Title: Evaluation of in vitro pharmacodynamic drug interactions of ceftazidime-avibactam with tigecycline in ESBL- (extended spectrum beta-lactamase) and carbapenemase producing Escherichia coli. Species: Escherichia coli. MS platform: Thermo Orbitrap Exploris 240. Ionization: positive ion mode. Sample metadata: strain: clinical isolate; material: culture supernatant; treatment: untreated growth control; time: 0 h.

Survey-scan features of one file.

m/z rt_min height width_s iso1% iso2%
169.1333 1.74 8.3e5 6 - -
783.5402 1.74 7.8e5 8 - -
303.1547 1.74 7.4e5 4 - -
382.1394 1.75 3.5e6 5 22 -
330.2383 1.75 1.7e6 17 - -
784.5531 1.75 1.7e6 19 46 -
245.1940 1.75 1.4e6 21 - -
369.1653 1.75 1.4e6 16 - -
650.3748 1.75 1.0e6 6 33 -
881.6052 1.75 9.8e5 12 - -
364.1287 1.75 9.7e5 5 - -
626.3172 1.75 5.8e5 5 - -
195.1126 1.77 1.5e6 40 - -
245.1787 1.77 1.4e6 6 - -
220.1178 1.78 1.5e6 6 - -
129.0657 1.78 9.0e5 5 - -
156.1129 1.78 8.0e5 6 - -
351.1545 1.78 7.6e5 5 - -
443.3131 1.80 2.5e6 16 - -
643.4378 1.80 1.5e6 16 - -
176.0916 1.80 1.4e6 5 - -
245.1922 1.80 1.4e6 17 - -
246.1826 1.80 1.3e6 19 - -
175.1075 1.80 8.7e5 10 - -
615.3588 1.80 8.7e5 17 - -
263.1495 1.80 5.7e5 6 - -
272.1603 1.81 2.8e6 14 19 -
604.3365 1.81 2.4e6 7 36 -
629.3743 1.81 2.2e6 10 35 -
510.3281 1.81 1.6e6 22 - -
560.4008 1.81 1.5e6 15 33 -
245.1774 1.81 1.5e6 19 - -
158.0810 1.81 1.3e6 6 - -
516.3386 1.81 9.6e5 10 - -
483.2595 1.81 6.5e5 6 - -
638.3209 1.81 6.4e5 10 - -
360.1584 1.83 5.7e6 8 15 6
227.0813 1.83 2.7e6 5 - -
192.1018 1.83 1.2e6 8 - -
663.3587 1.83 1.0e6 8 27 -
247.1896 1.83 6.3e5 11 - -
179.1177 1.85 1.1e6 6 - -
489.2734 1.86 2.0e6 6 - -
419.1808 1.86 1.8e6 7 19 -
122.0729 1.86 1.4e6 6 - -
470.2968 1.86 1.1e6 49 - -
167.1177 1.86 9.9e5 10 - -
101.1072 1.88 2.3e6 5 - -
137.1071 1.88 2.0e6 7 - -
149.1071 1.88 1.1e6 8 - -
400.2551 1.88 8.7e5 7 - -
523.2579 1.88 8.3e5 5 - -
352.1323 1.88 6.2e5 7 - -
463.2886 1.89 2.0e6 12 25 -
212.1027 1.89 1.2e6 6 - -
378.1469 1.89 8.1e5 7 - -
473.2753 1.91 2.8e6 13 30 -
195.0762 1.91 2.0e6 5 - -
323.1387 1.91 2.0e6 5 18 -
479.2623 1.91 1.1e6 16 - -
564.3019 1.91 9.7e5 7 - -
558.3490 1.91 6.2e5 13 - -
320.1238 1.92 6.2e6 6 17 -
105.0697 1.92 4.7e6 5 8 -
122.0962 1.92 4.6e6 5 11 -
340.1864 1.92 4.4e6 17 18 -
199.1439 1.92 2.8e6 64 14 -
302.1132 1.92 2.0e6 6 22 -
582.3123 1.92 1.1e6 9 34 -
507.2419 1.92 9.8e5 8 26 -
756.5216 1.92 7.9e5 17 - -
403.1497 1.92 6.5e5 15 - -
635.3389 1.92 6.2e5 12 - -
245.1494 1.94 5.6e6 14 13 10
227.1025 1.94 4.0e6 7 14 -
487.3122 1.94 1.8e6 14 29 -
782.5372 1.94 1.6e6 14 - -
378.2384 1.94 1.1e6 9 30 -
691.4490 1.94 8.0e5 8 49 -
315.2104 1.94 7.6e5 21 - -
521.2965 1.94 6.3e5 11 - -
472.2477 1.94 5.9e5 23 - -
434.2394 1.94 5.7e5 9 - -
568.3333 1.94 5.7e5 14 - -
584.3646 1.95 4.6e6 9 - -
464.2387 1.95 5.8e5 11 - -
399.1912 1.95 5.8e5 8 - -
244.1309 1.97 6.5e5 7 - -
175.0865 1.97 6.2e5 6 - -
201.1596 1.97 5.9e5 10 - -
590.3294 1.98 1.3e6 12 28 -
473.2964 1.98 9.8e5 16 - -
244.2019 1.98 6.9e5 8 - -
144.0653 1.98 6.4e5 32 - -
471.2445 2.00 2.5e6 19 - -
585.3683 2.00 1.3e6 10 - -
519.2443 2.00 6.2e5 16 - -
399.2598 2.02 1.1e6 26 - -
681.4171 2.02 9.6e5 16 49 -
231.1636 2.02 6.9e5 10 - -
305.1704 2.02 6.1e5 14 - -
683.4328 2.03 1.5e6 14 - -
440.1812 2.03 1.5e6 10 46 -
273.1266 2.03 1.0e6 9 - -
251.1414 2.03 9.4e5 16 - -
226.1185 2.03 8.8e5 7 - -
298.1758 2.03 8.8e5 15 - -
321.1111 2.03 6.6e5 5 - -
672.4728 2.05 2.1e6 13 21 -
344.2387 2.05 1.3e6 7 - -
339.1661 2.05 7.7e5 11 - -
97.0759 2.05 7.3e5 7 - -
160.1079 2.05 5.9e5 5 - -
344.2648 2.06 2.2e6 8 - -
323.1387 2.06 1.8e6 6 - -
314.1709 2.06 9.8e5 13 - -
76.3894 2.06 7.8e5 5 - -
608.4011 2.06 6.7e5 14 - -
390.1768 2.06 5.8e5 5 - -
371.2072 2.08 7.5e5 10 - -
199.1803 2.09 5.8e6 11 13 -
588.4323 2.09 5.6e6 11 36 7
659.4694 2.09 5.4e6 13 36 -
709.4822 2.09 4.5e6 7 43 10
293.1129 2.09 3.0e6 6 15 -
86.0948 2.09 2.4e6 12 - -
165.1021 2.09 1.8e6 9 - -
719.4690 2.09 1.8e6 9 46 -
725.4560 2.09 9.7e5 7 - -
606.3865 2.09 9.3e5 16 - -
86.0641 2.09 6.4e5 6 - -
717.4539 2.09 5.8e5 15 61 -
213.1596 2.11 5.8e6 10 14 -
671.4694 2.11 5.4e6 12 - -
574.4171 2.11 4.9e6 10 32 13
366.2359 2.11 4.4e6 11 17 -
382.2099 2.11 3.3e6 8 16 -
345.2513 2.11 2.7e6 8 - -
622.4164 2.11 1.7e6 16 42 -
679.4373 2.11 9.6e5 13 38 -
185.1647 2.12 2.9e6 10 - -
707.4669 2.12 1.6e6 9 42 -
714.4273 2.12 9.8e5 5 - -
585.4325 2.12 8.2e5 10 - -
675.4641 2.12 7.9e5 11 63 -
76.1655 2.12 6.9e5 8 - -
326.2435 2.12 6.8e5 10 - -
233.1740 2.12 6.1e5 11 - -
346.1429 2.12 5.7e5 17 - -
120.0806 2.14 1.9e6 14 - -
76.0391 2.14 9.5e5 67 - -
212.1028 2.14 9.3e5 7 - -
269.1857 2.14 9.1e5 8 - -
231.1620 2.14 8.2e5 6 - -
170.0810 2.15 2.3e6 10 - -
247.1110 2.15 8.0e5 9 - -
132.1017 2.17 7.3e6 25 - -
419.1809 2.17 1.8e6 9 20 -
277.1217 2.17 1.0e6 11 - -
705.4516 2.17 8.2e5 11 44 -
369.2130 2.17 7.8e5 19 - -
90.0548 2.19 3.1e6 42 - -
211.1440 2.19 2.9e6 29 - -
392.1813 2.19 2.8e6 11 22 -
342.2491 2.19 1.9e6 9 - -
380.1943 2.19 1.2e6 14 - -
70.0639 2.20 2.0e6 15 - -
343.2357 2.20 1.9e6 12 - -
364.2203 2.20 1.8e6 14 19 -
102.1024 2.20 1.1e6 6 - -
592.3811 2.22 2.2e6 11 31 -
570.3853 2.22 1.8e6 9 26 -
456.2337 2.22 1.5e6 10 19 -
183.1491 2.22 1.4e6 11 - -
712.4116 2.22 1.1e6 8 39 -
279.1596 2.22 1.0e6 8 - -
123.0915 2.22 8.4e5 11 - -
365.2067 2.22 6.0e5 8 - -
85.5602 2.22 5.7e5 10 - -
669.4535 2.23 5.2e6 12 32 -
657.4537 2.23 4.4e6 14 33 -
780.5213 2.23 9.9e5 12 - -
677.4218 2.23 6.7e5 9 40 -
620.4008 2.23 6.5e5 6 - -
647.3751 2.23 5.8e5 8 38 -
309.1806 2.23 5.8e5 14 - -
408.2490 2.25 2.2e6 9 26 -
649.3433 2.25 1.9e6 8 34 -
306.1444 2.25 1.5e6 10 - -
342.2274 2.25 1.4e6 12 - -
215.1025 2.25 1.1e6 15 - -
253.1570 2.25 9.2e5 23 - -
557.3328 2.25 8.5e5 6 23 -
673.4481 2.25 6.9e5 9 - -
120.0807 2.26 3.2e6 11 - -
219.0796 2.26 1.6e6 9 - -
410.1706 2.26 1.2e6 9 29 -
280.1674 2.26 7.5e5 9 - -
228.4185 2.26 6.3e5 10 - -
514.3229 2.28 1.9e6 42 - -
